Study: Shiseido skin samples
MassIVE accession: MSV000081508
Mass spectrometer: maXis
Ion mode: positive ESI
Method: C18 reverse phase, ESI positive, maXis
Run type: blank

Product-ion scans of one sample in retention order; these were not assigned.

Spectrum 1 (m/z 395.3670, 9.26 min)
116.1073 (13), 119.0883 (24), 135.1181 (21), 158.9682 (23), 161.1323 (23), 173.1346 (35), 199.1425 (19), 213.1648 (11), 226.9618 (23), 255.1826 (16), 255.2096 (10), 290.2961 (16), 296.1398 (21), 308.9022 (12), 320.1941 (19), 336.1504 (17), 367.2079 (15), 395.3680 (100)

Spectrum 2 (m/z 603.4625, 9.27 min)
107.0900 (7), 123.1139 (6), 292.1922 (6), 317.1772 (6), 319.1870 (52), 320.1964 (10), 330.2044 (6), 347.2158 (7), 447.2934 (5), 473.3548 (5), 487.3326 (7), 533.3933 (5), 534.3546 (6), 558.4621 (8), 600.4260 (12), 601.4402 (49), 601.5364 (6), 603.4559 (100)

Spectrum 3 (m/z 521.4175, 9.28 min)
190.9046 (4), 218.9170 (8), 264.1655 (5), 300.8932 (4), 304.8575 (4), 321.1754 (4), 369.1400 (3), 385.0839 (3), 451.3858 (4), 455.0752 (3), 456.9538 (4), 458.8437 (2), 463.2101 (4), 475.3928 (3), 502.9641 (4), 518.3786 (4), 519.4023 (20), 521.4175 (100)

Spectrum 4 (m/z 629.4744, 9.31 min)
112.0946 (10), 151.1102 (9), 181.0840 (10), 315.1553 (14), 317.1694 (12), 343.1933 (16), 345.2058 (47), 346.1971 (15), 347.2193 (19), 373.2392 (15), 375.2158 (11), 490.7860 (12), 559.4344 (10), 560.5351 (8), 583.7218 (9), 627.4561 (74), 627.5123 (21), 629.4717 (100)

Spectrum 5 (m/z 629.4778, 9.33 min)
192.1038 (8), 261.1389 (8), 273.1506 (8), 277.1570 (8), 315.1535 (13), 329.2362 (9), 343.1823 (12), 345.2014 (17), 346.2085 (15), 347.2224 (11), 353.2784 (9), 373.2276 (16), 421.1815 (7), 493.3699 (7), 579.1383 (10), 626.5216 (8), 627.4584 (32), 629.4701 (100)

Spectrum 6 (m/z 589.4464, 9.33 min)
145.1023 (14), 149.0577 (11), 190.1000 (14), 197.1350 (15), 213.1118 (10), 243.1793 (12), 302.1746 (18), 303.1974 (39), 305.1819 (18), 327.3292 (10), 331.2328 (20), 347.2184 (26), 519.4081 (18), 524.8334 (11), 586.4587 (37), 587.4366 (47), 587.5377 (16), 589.4409 (100)

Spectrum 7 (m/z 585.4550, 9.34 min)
82.9469 (8), 144.1097 (9), 193.1237 (7), 230.2017 (9), 261.1446 (6), 301.1801 (37), 303.1871 (6), 303.3381 (7), 311.0130 (6), 318.1778 (6), 331.2238 (30), 407.3573 (6), 517.4218 (12), 566.3337 (7), 566.7795 (6), 583.4291 (32), 583.4735 (6), 585.4498 (100)

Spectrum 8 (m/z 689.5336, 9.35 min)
95.0856 (10), 156.1031 (9), 388.2754 (10), 401.2280 (7), 403.2274 (9), 405.2786 (12), 429.2548 (8), 430.1219 (7), 431.2759 (18), 432.2836 (19), 432.9888 (9), 433.2873 (47), 434.2976 (10), 573.4434 (7), 685.5071 (10), 686.5106 (7), 687.5130 (100), 689.5275 (99)

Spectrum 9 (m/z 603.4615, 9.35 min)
87.0571 (8), 205.1213 (8), 261.1491 (14), 263.1627 (11), 291.1642 (10), 305.1844 (10), 305.2174 (8), 317.1810 (7), 319.1889 (17), 320.1883 (11), 347.2201 (42), 409.7769 (8), 423.7834 (7), 501.3995 (7), 601.4468 (43), 601.5192 (8), 601.5591 (10), 603.4634 (100)

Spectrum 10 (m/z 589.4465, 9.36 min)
101.0691 (12), 161.0525 (12), 208.1035 (10), 263.1729 (12), 331.2169 (16), 347.2104 (18), 347.2315 (13), 348.2169 (9), 390.8702 (11), 477.4021 (14), 522.7153 (11), 545.7037 (10), 554.3844 (9), 586.4572 (30), 586.5598 (15), 587.4600 (22), 587.6075 (26), 589.4462 (100)

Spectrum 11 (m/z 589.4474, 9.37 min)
229.1620 (13), 264.1708 (11), 274.1263 (11), 305.1672 (15), 305.2065 (11), 307.2572 (12), 309.0322 (11), 319.1866 (11), 319.2194 (10), 320.1576 (17), 333.2076 (12), 347.2187 (22), 348.2172 (21), 353.2707 (12), 431.3411 (11), 587.4329 (35), 587.5535 (51), 589.4406 (100)

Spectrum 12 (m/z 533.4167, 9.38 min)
163.1209 (7), 179.0590 (6), 193.1241 (10), 219.1022 (8), 227.9508 (7), 241.1191 (9), 246.1608 (7), 263.1594 (40), 264.1541 (12), 290.2209 (8), 300.8872 (8), 383.7905 (8), 400.8481 (9), 503.1149 (7), 531.3477 (7), 531.3976 (22), 531.4484 (17), 533.4144 (100)

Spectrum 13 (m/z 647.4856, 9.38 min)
109.1035 (5), 171.0104 (5), 186.8927 (6), 222.9092 (6), 235.0968 (7), 251.1270 (6), 340.8409 (5), 347.2227 (15), 348.2261 (6), 363.2119 (34), 389.2369 (14), 392.2468 (5), 466.3830 (5), 580.7116 (10), 644.5122 (12), 645.4711 (100), 645.8286 (6), 647.4882 (59)

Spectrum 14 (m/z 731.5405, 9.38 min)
101.0714 (7), 151.1144 (6), 164.0880 (7), 249.0767 (7), 379.2079 (6), 402.2222 (7), 417.2080 (6), 429.2552 (6), 445.2561 (8), 446.2668 (11), 447.2341 (10), 448.2655 (7), 473.2793 (10), 475.2879 (9), 475.3123 (9), 728.5329 (19), 729.5245 (100), 731.5504 (54)

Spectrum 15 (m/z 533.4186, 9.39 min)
109.0644 (6), 149.1311 (5), 203.0943 (4), 219.1073 (6), 226.9439 (5), 239.0492 (3), 249.1430 (3), 250.1515 (4), 263.1612 (54), 264.1637 (12), 284.8141 (3), 345.8232 (4), 402.8478 (3), 418.2162 (3), 485.3505 (4), 530.4185 (3), 531.3941 (12), 533.4221 (100)

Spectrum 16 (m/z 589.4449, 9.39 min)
113.0726 (4), 251.1297 (4), 289.1776 (5), 291.1983 (4), 305.1599 (4), 318.1832 (5), 331.2231 (5), 340.8752 (6), 347.2215 (13), 348.2204 (7), 353.3320 (4), 454.9410 (5), 483.4103 (4), 528.4871 (5), 586.4496 (5), 587.4673 (11), 587.5489 (13), 589.4464 (100)

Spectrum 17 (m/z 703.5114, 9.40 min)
132.9928 (6), 287.0858 (6), 291.1191 (6), 347.2153 (11), 363.2476 (6), 401.2306 (6), 417.2227 (25), 418.2310 (7), 419.2430 (12), 444.2808 (10), 447.2632 (29), 448.2763 (6), 613.5828 (6), 700.5277 (8), 700.6796 (8), 701.4280 (6), 701.4933 (79), 703.5116 (100)

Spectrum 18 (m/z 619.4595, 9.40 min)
101.0970 (7), 186.1256 (8), 224.1163 (6), 262.1552 (7), 307.1869 (29), 317.1731 (8), 335.1839 (6), 347.2162 (6), 368.8649 (6), 408.2664 (7), 426.7738 (7), 440.3828 (8), 461.3482 (7), 527.8364 (6), 583.9010 (6), 616.4828 (15), 617.4793 (26), 619.4518 (100)

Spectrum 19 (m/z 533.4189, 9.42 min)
141.0888 (5), 159.8418 (2), 190.9771 (3), 226.9448 (5), 251.1539 (6), 263.1615 (48), 264.1631 (13), 265.1778 (3), 317.2298 (3), 422.7874 (3), 423.8286 (3), 465.1669 (2), 468.8666 (3), 530.4242 (6), 531.3029 (3), 531.3453 (4), 531.3904 (3), 533.4161 (100)

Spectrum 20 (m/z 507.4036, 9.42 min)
90.9782 (8), 108.0883 (5), 172.0601 (5), 183.2117 (4), 220.1226 (5), 222.9061 (6), 240.9146 (6), 272.8300 (6), 289.1403 (5), 324.8824 (5), 364.8195 (5), 391.9455 (4), 438.4037 (2), 439.5363 (5), 489.8017 (3), 504.3983 (4), 505.3427 (3), 507.4035 (100)

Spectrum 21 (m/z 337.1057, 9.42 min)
135.0103 (22), 250.9708 (16), 268.9571 (10), 335.2165 (14), 335.2528 (14), 337.1063 (100)

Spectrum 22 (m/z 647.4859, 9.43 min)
201.1611 (8), 317.1755 (11), 319.1496 (10), 331.1959 (9), 361.2364 (12), 362.2046 (8), 363.2180 (55), 375.2043 (9), 389.2258 (10), 395.2706 (9), 445.3598 (9), 545.4086 (10), 558.8458 (8), 586.8079 (8), 629.4656 (8), 644.4834 (21), 645.4734 (100), 647.4856 (93)

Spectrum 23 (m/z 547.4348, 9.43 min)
101.0717 (22), 217.1033 (9), 235.1355 (14), 263.1600 (30), 282.8819 (10), 289.1779 (13), 345.8293 (3), 366.7930 (5), 452.1264 (6), 500.7892 (9), 503.3665 (7), 513.0473 (2), 530.4406 (8), 540.5250 (2), 544.4106 (9), 545.2156 (6), 545.4158 (21), 547.4338 (100)

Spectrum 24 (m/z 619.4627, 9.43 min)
207.0611 (8), 227.1946 (11), 263.1600 (9), 307.1851 (16), 308.1961 (11), 319.1538 (6), 323.2098 (6), 333.2075 (8), 402.8473 (11), 418.9838 (8), 447.3055 (7), 513.3500 (10), 529.4172 (11), 579.8674 (9), 616.4660 (20), 616.5945 (8), 617.4775 (10), 619.4584 (100)

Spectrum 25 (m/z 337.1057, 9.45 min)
335.2174 (22), 337.1064 (100)

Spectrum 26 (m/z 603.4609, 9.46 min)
75.0466 (3), 305.1709 (2), 317.1743 (4), 319.1924 (11), 345.2087 (4), 347.2195 (58), 348.2213 (18), 600.4655 (2), 601.4441 (21), 603.4584 (100)

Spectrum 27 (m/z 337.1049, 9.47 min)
158.9656 (6), 319.2863 (6), 335.1853 (13), 335.2242 (7), 337.1030 (100)

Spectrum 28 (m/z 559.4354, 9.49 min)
95.0881 (10), 185.8894 (11), 197.0649 (15), 222.9045 (10), 231.0957 (15), 235.1285 (29), 263.1593 (51), 264.9069 (11), 273.1805 (13), 300.8878 (19), 303.1993 (20), 330.8853 (8), 350.8983 (9), 384.8117 (12), 489.3770 (10), 501.4011 (8), 557.4174 (27), 559.4357 (100)

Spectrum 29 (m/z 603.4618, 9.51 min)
319.1868 (8), 347.2202 (100), 348.2204 (22), 601.4608 (12), 603.4608 (91)

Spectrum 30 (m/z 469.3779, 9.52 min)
189.1621 (63), 191.0600 (56), 215.0032 (78), 262.8496 (84), 268.9568 (34), 275.9142 (60), 287.1729 (72), 288.1733 (48), 300.8911 (58), 335.1349 (100), 344.8153 (29), 384.2865 (55), 399.1967 (16), 421.7858 (58), 422.0829 (46), 467.2644 (53), 467.3568 (82), 467.3972 (39)
